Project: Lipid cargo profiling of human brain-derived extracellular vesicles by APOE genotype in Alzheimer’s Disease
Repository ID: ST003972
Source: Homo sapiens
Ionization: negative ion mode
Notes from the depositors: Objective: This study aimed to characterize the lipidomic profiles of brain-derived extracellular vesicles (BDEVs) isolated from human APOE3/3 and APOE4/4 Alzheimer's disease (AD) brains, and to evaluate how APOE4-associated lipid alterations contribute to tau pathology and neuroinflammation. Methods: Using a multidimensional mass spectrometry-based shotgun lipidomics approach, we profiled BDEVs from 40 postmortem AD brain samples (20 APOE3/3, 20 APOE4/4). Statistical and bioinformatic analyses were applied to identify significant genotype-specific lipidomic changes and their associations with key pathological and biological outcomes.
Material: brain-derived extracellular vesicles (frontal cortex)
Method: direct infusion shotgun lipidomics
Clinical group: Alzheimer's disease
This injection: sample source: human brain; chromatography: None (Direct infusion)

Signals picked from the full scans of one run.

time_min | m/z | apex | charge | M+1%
3.72 | 858.626 | 5.1e4 | - | -
3.72 | 678.364 | 4.9e4 | - | -
3.72 | 804.940 | 4.8e4 | - | -
3.72 | 904.952 | 6.2e4 | - | -
3.72 | 556.968 | 5.8e4 | - | -
3.74 | 920.927 | 5.3e4 | - | -
3.75 | 988.848 | 7.4e4 | - | -
3.75 | 794.952 | 4.8e4 | - | -
3.75 | 861.664 | 4.7e4 | - | -
3.76 | 876.433 | 7.7e4 | - | -
3.76 | 660.956 | 7.1e4 | - | -
3.76 | 674.952 | 6.8e4 | - | -
3.76 | 804.957 | 6.7e4 | - | -
3.76 | 791.942 | 6.7e4 | - | -
3.76 | 941.925 | 6.3e4 | - | -
3.76 | 678.400 | 6.1e4 | - | -
3.76 | 838.597 | 6.0e4 | - | -
3.76 | 709.444 | 5.7e4 | - | -
3.76 | 736.953 | 5.2e4 | - | -
3.78 | 634.950 | 6.4e4 | - | -
3.78 | 727.530 | 5.6e4 | - | -
3.78 | 845.540 | 5.5e4 | - | -
3.79 | 863.641 | 7.6e4 | - | -
3.79 | 991.921 | 6.3e4 | - | -
3.79 | 730.956 | 5.2e4 | - | -
3.79 | 912.490 | 4.8e4 | - | -
3.79 | 627.533 | 7.2e4 | - | -
3.79 | 589.499 | 6.8e4 | - | -
3.79 | 956.926 | 6.5e4 | - | -
3.79 | 643.556 | 6.2e4 | - | -
3.79 | 852.541 | 6.1e4 | - | -
3.79 | 780.571 | 5.9e4 | - | -
3.79 | 873.681 | 5.8e4 | - | -
3.79 | 779.544 | 5.2e4 | - | -
3.80 | 699.480 | 7.5e4 | - | -
3.80 | 843.437 | 7.4e4 | - | -
3.80 | 681.580 | 6.5e4 | - | -
3.80 | 762.508 | 6.4e4 | - | -
3.80 | 852.507 | 6.1e4 | - | -
3.80 | 936.844 | 4.8e4 | - | -
3.81 | 781.522 | 5.5e4 | - | -
3.81 | 694.958 | 5.0e4 | - | -
3.81 | 926.430 | 5.0e4 | - | -
3.81 | 772.520 | 4.3e4 | - | -
3.82 | 721.505 | 6.9e4 | - | -
3.82 | 659.521 | 6.8e4 | - | -
3.82 | 990.928 | 6.1e4 | - | -
3.82 | 827.493 | 5.9e4 | - | -
3.82 | 739.535 | 5.8e4 | - | -
3.83 | 805.524 | 5.6e4 | - | -
3.85 | 891.930 | 6.2e4 | - | -
3.86 | 838.597 | 7.5e4 | - | -
3.86 | 668.380 | 7.4e4 | - | -
3.86 | 870.516 | 7.4e4 | - | -
3.86 | 865.505 | 7.0e4 | - | -
3.86 | 592.363 | 6.4e4 | - | -
3.86 | 846.531 | 6.2e4 | - | -
3.86 | 599.321 | 6.2e4 | - | -
3.86 | 682.396 | 5.9e4 | - | -
3.86 | 805.504 | 7.7e4 | - | -
3.86 | 736.507 | 7.6e4 | - | -
3.86 | 780.953 | 7.6e4 | - | -
3.86 | 824.940 | 7.5e4 | - | -
3.86 | 830.520 | 5.5e4 | - | -
3.86 | 922.659 | 5.3e4 | - | -
3.86 | 716.416 | 4.6e4 | - | -
3.87 | 678.400 | 5.9e4 | - | -
3.88 | 830.556 | 5.8e4 | - | -
3.88 | 634.950 | 5.8e4 | - | -
3.90 | 696.375 | 7.5e4 | - | -
3.90 | 797.535 | 6.7e4 | - | -
3.90 | 856.933 | 5.7e4 | - | -
3.90 | 860.595 | 5.6e4 | - | -
3.90 | 828.579 | 5.5e4 | - | -
3.90 | 918.544 | 5.4e4 | - | -
3.90 | 676.385 | 5.3e4 | - | -
3.90 | 956.926 | 5.2e4 | - | -
3.90 | 638.369 | 5.0e4 | - | -
3.91 | 717.943 | 7.0e4 | - | -
3.93 | 918.669 | 7.4e4 | - | -
3.93 | 760.444 | 6.8e4 | - | -
3.93 | 904.952 | 6.0e4 | - | -
3.93 | 674.952 | 5.6e4 | - | -
3.93 | 851.566 | 7.1e4 | - | -
3.93 | 583.289 | 6.7e4 | - | -
3.94 | 826.560 | 7.9e4 | - | -
3.94 | 868.609 | 6.9e4 | - | -
3.94 | 930.502 | 5.6e4 | - | -
3.95 | 973.786 | 7.4e4 | - | -
3.95 | 746.514 | 6.8e4 | - | -
3.96 | 826.436 | 6.1e4 | - | -
3.96 | 781.522 | 5.1e4 | - | -
3.96 | 896.567 | 4.4e4 | - | -
3.97 | 755.544 | 6.6e4 | - | -
3.97 | 728.526 | 5.9e4 | - | -
